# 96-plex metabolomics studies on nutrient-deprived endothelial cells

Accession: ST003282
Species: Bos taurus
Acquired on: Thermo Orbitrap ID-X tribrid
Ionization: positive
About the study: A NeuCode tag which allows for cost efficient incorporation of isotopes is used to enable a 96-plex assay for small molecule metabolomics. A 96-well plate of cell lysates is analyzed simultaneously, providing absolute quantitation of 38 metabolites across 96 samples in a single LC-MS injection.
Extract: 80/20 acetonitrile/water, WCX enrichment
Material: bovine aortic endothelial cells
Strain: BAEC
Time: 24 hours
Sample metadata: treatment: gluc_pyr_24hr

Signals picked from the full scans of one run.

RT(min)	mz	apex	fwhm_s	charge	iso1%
13.39	286.695	1.5e5	6	-	-
13.40	346.356	1.2e5	5	-	-
15.94	258.307	1.2e5	5	-	-
15.96	252.284	1.3e5	4	-	-
15.96	254.298	4.6e5	10	-	-
15.96	249.246	3.3e5	8	1	11
15.96	256.304	3.2e5	6	1	10
15.97	232.229	2.4e5	13	-	-
15.97	229.246	1.2e5	6	-	-
15.99	251.275	3.0e5	10	1	14
15.99	247.345	3.4e5	11	1	28
15.99	252.270	1.3e5	8	-	-
16.00	227.194	6.1e5	8	-	-
16.00	227.127	3.8e5	6	-	-
16.00	229.188	3.2e5	8	-	-
16.00	231.213	2.4e5	11	-	-
16.00	229.233	1.9e5	6	-	-
16.00	234.705	1.0e5	14	-	-
16.02	260.279	1.5e5	9	-	-
16.02	256.314	1.5e5	8	1	15
16.02	247.342	1.0e5	9	-	-
16.02	234.237	2.0e5	8	-	-
16.02	231.252	1.9e5	14	-	-
16.02	235.247	1.2e5	9	-	-
16.02	235.241	1.1e5	8	-	-
16.02	228.194	9.9e4	14	-	-
16.04	250.286	1.0e5	16	-	-
16.04	255.308	9.8e4	8	-	-
16.05	227.270	2.8e5	5	-	-
16.05	228.148	1.8e5	6	-	-
16.05	227.151	1.2e5	9	-	-
16.08	228.151	3.0e5	11	-	-
16.08	227.162	2.4e5	13	-	-
16.08	229.294	1.9e5	8	-	-
16.08	228.207	1.7e5	16	-	-
16.08	230.148	1.4e5	9	-	-
16.08	235.242	1.1e5	14	-	-
16.09	259.341	1.7e5	5	-	-
16.09	258.227	1.3e5	12	-	-
16.09	252.296	1.2e5	11	-	-
16.13	227.283	1.8e5	11	-	-
16.13	233.192	1.7e5	6	-	-
16.13	234.208	1.7e5	13	-	-
16.13	233.205	1.4e5	6	-	-
16.13	226.290	1.1e5	9	-	-
16.15	231.228	1.0e5	11	-	-
16.17	259.341	3.4e5	11	-	-
16.17	260.243	1.6e5	11	-	-
16.18	235.248	2.5e5	14	-	-
16.18	235.187	2.2e5	5	-	-
16.18	233.156	1.8e5	6	-	-
16.18	233.235	1.8e5	11	-	-
16.22	254.125	5.9e5	8	1	11
16.22	260.243	1.4e5	6	-	-
16.22	251.255	1.2e5	3	-	-
16.22	252.301	1.3e5	19	-	-
16.23	235.187	4.4e5	5	-	-
16.23	235.254	3.9e5	8	-	-
16.23	229.286	2.2e5	6	-	-
16.23	231.143	2.2e5	8	-	-
16.23	233.168	2.0e5	11	-	-
16.23	234.162	1.6e5	8	1	26
16.23	231.156	1.5e5	9	-	-
16.23	233.174	1.0e5	8	-	-
16.23	235.171	1.0e5	8	-	-
16.26	234.183	3.9e5	11	-	-
16.28	258.278	1.3e5	3	-	-
16.28	253.214	1.2e5	6	1	27
16.28	230.270	1.8e5	9	-	-
16.30	255.227	1.2e5	6	-	-
16.30	252.271	2.1e5	14	-	-
16.30	253.215	1.1e5	3	-	-
16.30	250.255	9.9e4	14	-	-
16.31	234.295	7.6e5	5	-	-
16.31	228.224	1.4e5	18	-	-
16.33	251.255	3.1e5	8	-	-
16.33	253.278	1.7e5	14	-	-
16.33	249.249	1.6e5	25	-	-
16.33	255.251	1.0e5	23	1	17
16.34	231.295	6.1e5	14	-	-
16.34	233.305	2.4e5	15	-	-
16.35	258.278	3.0e5	11	-	-
16.35	252.262	3.1e5	16	1	11
16.35	252.274	1.4e5	14	-	-
16.36	229.286	6.3e5	15	-	-
16.36	230.295	1.0e5	10	-	-
16.38	255.280	1.1e5	5	-	-
16.38	251.257	2.8e5	17	-	-
16.38	251.258	2.4e5	9	-	-
16.39	231.286	8.2e5	12	1	12
16.39	233.292	4.6e5	10	-	-
16.39	229.233	4.5e5	17	-	-
16.39	227.269	3.1e5	6	-	-
16.39	230.288	1.3e5	10	-	-
16.41	252.246	1.1e5	9	1	20
16.41	234.263	2.5e5	17	-	-
16.41	227.221	9.8e4	6	-	-
16.43	252.253	1.4e5	17	-	-
16.43	253.268	1.2e5	16	1	26
16.43	233.316	9.1e5	7	1	5
16.43	227.267	7.0e5	6	-	-
16.46	255.293	1.7e5	13	-	-
16.46	255.272	1.7e5	11	-	-
16.46	258.290	1.5e5	6	-	-
16.46	257.302	1.3e5	12	-	-
16.46	253.271	1.0e5	11	-	-
16.46	253.280	1.0e5	13	-	-
16.46	233.260	1.9e5	12	-	-
16.46	235.320	1.3e5	14	-	-
16.46	228.271	9.9e4	15	-	-
16.46	235.267	9.9e4	12	-	-
16.46	234.745	9.6e4	17	-	-
16.47	303.328	1.3e5	14	-	-
16.48	254.287	1.8e5	13	-	-
16.48	235.323	4.4e5	14	-	-
16.48	231.310	3.3e5	15	-	-
16.48	228.249	2.5e5	6	-	-
16.49	299.283	8.4e5	11	-	-
16.49	295.345	7.2e5	11	-	-
16.49	292.327	5.4e5	9	-	-
16.49	296.322	3.4e5	9	-	-
16.51	251.243	1.3e5	16	-	-
16.51	227.267	8.7e5	9	-	-
16.51	229.280	7.3e5	15	-	-
16.51	235.310	4.9e5	15	-	-
16.51	229.277	1.2e5	9	-	-
16.52	297.354	3.3e5	6	-	-
16.52	299.310	2.9e5	11	-	-
16.52	296.339	1.9e5	16	-	-
16.52	302.311	1.2e5	8	-	-
16.52	298.293	1.2e5	9	-	-
16.54	252.247	1.1e5	13	-	-
16.55	293.323	1.9e5	14	-	-
16.55	295.333	1.2e5	9	-	-
16.55	300.299	1.1e5	14	-	-
16.56	258.299	1.2e5	14	-	-
16.56	231.249	5.5e5	6	-	-
16.56	229.233	2.2e5	9	-	-
16.57	293.329	9.0e5	16	-	-
16.57	293.326	3.5e5	14	-	-
16.57	301.307	1.6e5	11	-	-
16.57	298.360	1.1e5	14	-	-
16.59	254.304	1.6e5	11	-	-
16.60	293.302	1.0e5	8	-	-
16.62	296.324	7.7e5	9	-	-
16.62	299.357	5.0e5	14	-	-
16.62	303.338	4.7e5	14	-	-
16.62	295.346	4.0e5	8	-	-
16.62	299.355	1.9e5	13	-	-
16.62	300.344	1.6e5	16	-	-
16.62	301.326	1.3e5	8	1	32
16.64	258.320	1.3e5	11	-	-
16.67	231.249	6.4e5	8	-	-
16.67	228.274	3.6e5	8	-	-
16.70	298.250	1.5e5	5	-	-
16.72	225.188	1.1e5	11	1	13
16.73	297.354	2.9e5	6	-	-
16.73	294.306	2.5e5	11	-	-
16.73	297.247	1.9e5	16	-	-
16.73	297.325	1.9e5	5	-	-
16.73	293.303	1.7e5	14	-	-
16.74	228.249	1.6e5	8	-	-
16.74	233.260	1.2e5	13	-	-
16.75	299.340	2.6e5	11	-	-
16.75	294.308	1.7e5	6	-	-
16.75	303.322	1.3e5	13	-	-
16.77	231.249	5.9e5	5	-	-
16.77	232.252	2.1e5	14	-	-
16.80	253.201	4.0e5	13	-	-
16.80	252.195	3.9e5	16	-	-
16.81	299.362	4.8e5	6	-	-
16.81	296.325	2.6e5	9	-	-
16.81	301.342	2.3e5	11	-	-
16.81	295.319	2.3e5	6	-	-
16.81	302.199	1.0e5	9	-	-
16.82	254.248	4.6e5	32	-	-
16.82	251.279	2.7e5	14	-	-
16.82	227.114	1.0e5	71	1	11
16.83	297.331	3.0e5	13	-	-
16.83	298.337	1.7e5	11	-	-
16.83	302.193	1.4e5	16	-	-
16.85	252.198	1.2e5	16	-	-
16.85	232.252	2.5e5	11	-	-
16.86	294.423	1.2e5	11	-	-
16.88	293.417	1.9e5	11	1	19
16.88	303.328	1.2e5	22	-	-
16.88	292.410	1.0e5	11	-	-
16.91	300.368	4.9e5	6	-	-
16.93	233.195	1.7e5	13	-	-
16.94	299.371	1.5e5	9	-	-
16.95	231.690	2.2e5	13	-	-
16.96	299.362	6.5e5	8	-	-
16.98	234.705	2.2e5	14	-	-
16.99	298.365	1.6e5	9	-	-
17.01	300.368	5.9e5	13	-	-
17.03	258.260	1.7e5	8	-	-
17.04	303.329	1.2e5	19	-	-
17.07	302.372	2.3e5	23	-	-
17.08	249.248	1.1e5	9	1	10
17.09	303.401	2.1e5	6	-	-
17.11	231.691	1.6e5	5	-	-
17.19	257.762	1.3e5	8	1	12
17.30	254.248	3.1e5	6	-	-
17.34	303.401	7.2e5	4	-	-
17.34	299.355	1.4e5	5	-	-
17.34	302.225	1.2e5	16	-	-
17.35	302.404	2.3e5	5	-	-
17.35	253.251	1.1e5	8	-	-
17.38	246.088	3.7e5	16	-	-
17.40	301.367	1.7e5	10	-	-
17.43	302.404	3.4e5	5	1	6
17.43	299.355	2.6e5	6	-	-
17.43	300.382	1.6e5	8	-	-
17.44	253.251	1.6e5	5	1	15
17.46	302.394	1.8e5	10	-	-
17.46	302.374	1.7e5	10	-	-
17.46	302.290	1.2e5	11	-	-
17.48	300.362	2.0e5	11	1	17
17.48	301.368	1.9e5	8	-	-
17.48	249.214	1.2e5	11	-	-
17.51	302.742	1.3e5	11	2	62
17.51	302.381	1.2e5	15	-	-
17.51	301.388	1.0e5	17	-	-
17.51	253.251	2.0e5	4	-	-
17.51	248.217	1.2e5	11	-	-
17.53	302.271	1.0e5	13	-	-
17.56	303.377	3.5e5	19	-	-
17.56	295.411	2.1e5	8	-	-
17.56	249.215	1.6e5	8	-	-
17.59	302.239	1.5e5	14	-	-
17.60	259.350	2.0e5	8	-	-
17.61	298.335	2.1e5	19	-	-
17.61	247.236	1.7e5	13	-	-
17.62	256.340	1.2e5	6	-	-
17.64	298.352	9.7e4	23	-	-
17.64	302.277	9.6e4	6	-	-
17.65	254.248	2.9e5	34	-	-
17.67	297.351	2.5e5	16	-	-
17.67	302.290	2.0e5	11	-	-
17.67	293.723	1.6e5	6	-	-
17.67	302.395	1.4e5	8	-	-
17.67	299.256	1.3e5	8	-	-
17.67	248.218	1.1e5	13	1	17
17.69	297.348	2.3e5	34	-	-
17.69	298.336	2.2e5	17	-	-
17.69	294.309	1.5e5	13	-	-
17.69	293.303	1.3e5	11	-	-
17.69	296.345	9.9e4	16	-	-
17.70	259.350	4.5e5	6	1	14
17.70	256.340	2.3e5	9	-	-
17.72	300.247	1.5e5	13	-	-
17.72	247.220	1.3e5	9	-	-
17.74	302.271	2.9e5	9	1	12
17.74	302.277	1.7e5	6	-	-
17.74	293.399	1.3e5	8	-	-
17.74	297.253	1.0e5	9	-	-
17.74	247.272	2.8e5	13	-	-
17.74	249.276	1.5e5	14	-	-
17.74	246.268	1.1e5	13	-	-
17.75	256.712	1.7e5	8	-	-
17.75	258.353	1.2e5	13	1	11
17.77	292.718	8.4e5	14	-	-
17.77	293.303	1.2e5	14	-	-
17.78	255.708	1.5e5	7	-	-
17.80	293.221	7.0e5	9	1	33
17.80	292.404	3.0e5	9	-	-
17.80	302.290	2.8e5	8	1	15
17.82	293.723	4.7e5	11	1	8
17.82	302.277	1.5e5	5	-	-
17.82	250.282	1.9e5	23	-	-
17.82	249.276	1.8e5	14	-	-
17.85	294.405	4.1e5	6	-	-
17.85	302.271	3.7e5	6	-	-
17.87	293.399	2.9e5	9	-	-
17.87	300.278	1.1e5	11	-	-
17.87	293.239	1.1e5	6	-	-
17.87	250.295	1.4e5	18	-	-
17.87	249.279	1.0e5	13	-	-
17.87	249.291	1.0e5	22	-	-
17.90	294.405	6.2e5	6	-	-
17.90	298.337	1.6e5	13	-	-
17.90	302.199	1.2e5	6	-	-
17.90	247.236	3.1e5	17	-	-
17.90	248.240	1.1e5	17	-	-
17.93	303.377	5.1e5	9	-	-
17.93	303.300	1.3e5	9	-	-
17.93	298.260	1.0e5	11	-	-
17.98	303.328	1.4e5	22	-	-
17.98	254.304	1.2e5	13	-	-
18.00	302.294	6.6e5	6	-	-
18.00	300.278	4.9e5	8	-	-
18.00	302.199	4.7e5	6	-	-
18.00	297.351	3.0e5	9	-	-
18.00	302.381	2.9e5	11	-	-
18.00	302.371	1.3e5	16	-	-
18.00	303.307	9.8e4	14	-	-
18.00	246.088	2.3e5	16	-	-
18.03	303.205	5.8e5	11	-	-
18.03	303.310	3.0e5	13	-	-
18.03	303.202	2.4e5	9	-	-
18.03	293.741	2.1e5	6	-	-
18.03	301.297	2.1e5	9	-	-
18.03	297.246	2.1e5	6	-	-
18.03	299.282	1.9e5	11	-	-
18.03	302.304	1.7e5	9	-	-
18.03	301.784	1.4e5	8	-	-
18.03	303.283	1.4e5	6	-	-
18.03	298.276	1.1e5	9	-	-
18.06	303.300	7.8e5	9	-	-
18.06	302.275	6.0e5	9	-	-
18.06	294.390	2.7e5	13	-	-
18.06	301.269	1.6e5	11	-	-
18.06	254.248	2.3e5	11	-	-
18.06	254.304	1.3e5	7	-	-
18.08	293.381	8.5e5	23	-	-
18.08	299.272	6.0e5	8	-	-
18.08	299.275	5.1e5	8	-	-
18.08	299.253	5.1e5	11	-	-
18.08	300.259	2.2e5	11	-	-
18.08	297.267	2.0e5	9	2	20
18.08	300.262	1.9e5	8	-	-
18.08	303.284	1.7e5	5	-	-
18.08	298.255	1.6e5	9	-	-
18.08	301.279	1.3e5	9	-	-
18.08	292.384	1.2e5	25	-	-
18.08	295.409	1.1e5	11	-	-
18.11	293.741	3.5e5	14	-	-
18.11	296.433	2.6e5	11	-	-
18.11	301.250	2.0e5	8	-	-
18.11	248.242	1.3e5	6	-	-
18.13	294.390	3.7e5	6	-	-
18.13	245.198	1.2e5	9	-	-
18.13	248.239	1.1e5	11	-	-
18.13	246.202	9.9e4	8	-	-
18.21	301.192	3.0e5	11	-	-
18.21	293.425	1.4e5	23	-	-
18.21	303.317	1.3e5	9	-	-
18.21	299.174	1.2e5	13	-	-
18.21	301.186	1.0e5	8	-	-
18.21	300.183	9.9e4	11	-	-
18.22	254.248	4.3e5	4	-	-
18.24	303.401	4.4e5	23	-	-
18.24	292.414	4.2e5	14	-	-
18.24	296.433	3.9e5	8	-	-
18.24	297.349	2.7e5	33	-	-
18.24	294.390	2.3e5	8	-	-
18.24	292.394	1.9e5	25	-	-
18.24	301.374	1.7e5	8	-	-
18.24	302.404	1.7e5	22	-	-
18.24	301.189	1.4e5	9	-	-
18.24	298.354	1.3e5	31	-	-
18.24	247.236	4.7e5	23	-	-
18.24	246.205	2.7e5	17	-	-
18.24	245.199	2.0e5	9	-	-
18.24	246.202	1.3e5	6	-	-
18.25	254.304	1.0e5	11	-	-
18.26	302.377	1.4e5	11	-	-
18.26	299.354	1.0e5	6	-	-
18.27	254.248	5.1e5	7	-	-
18.29	295.421	1.7e5	19	-	-
18.29	246.088	5.2e5	17	1	13
18.32	295.427	4.7e5	28	-	-
18.32	295.437	1.4e5	25	-	-
18.32	293.421	1.1e5	16	-	-
18.32	246.205	3.2e5	11	-	-
18.34	293.406	3.9e5	30	-	-
18.34	293.414	3.6e5	23	-	-
18.34	292.395	2.4e5	16	-	-
18.34	302.225	1.3e5	23	-	-
18.34	297.279	1.0e5	6	-	-
18.34	294.306	9.8e4	8	-	-
18.34	254.263	1.0e5	8	-	-
18.34	253.214	9.6e4	7	1	29
18.37	297.253	1.4e5	8	-	-
18.37	293.309	1.3e5	9	-	-
18.37	301.365	1.2e5	9	-	-
18.37	245.199	2.0e5	6	-	-
18.39	298.250	4.2e5	11	-	-
18.39	297.280	1.8e5	8	-	-
18.39	300.263	1.1e5	8	-	-
18.39	299.349	1.1e5	11	-	-
18.39	247.236	3.9e5	11	-	-
18.40	254.304	1.4e5	5	-	-
18.45	294.408	5.6e5	11	-	-
18.45	296.417	5.0e5	13	-	-
18.45	296.420	2.4e5	9	-	-
18.45	292.395	2.1e5	9	-	-
18.45	297.333	1.1e5	11	-	-
18.45	253.214	2.2e5	6	-	-
18.46	255.227	2.0e5	8	-	-
18.47	297.351	2.5e5	9	-	-
18.47	297.325	2.2e5	6	-	-
18.47	296.330	2.1e5	8	-	-
18.47	253.220	2.1e5	6	-	-
18.50	298.354	1.1e5	30	-	-
18.50	252.298	1.0e5	6	1	22
18.51	254.304	2.5e5	6	-	-
18.52	294.306	3.3e5	6	-	-
18.53	253.214	3.9e5	5	-	-
18.53	253.220	3.0e5	3	-	-
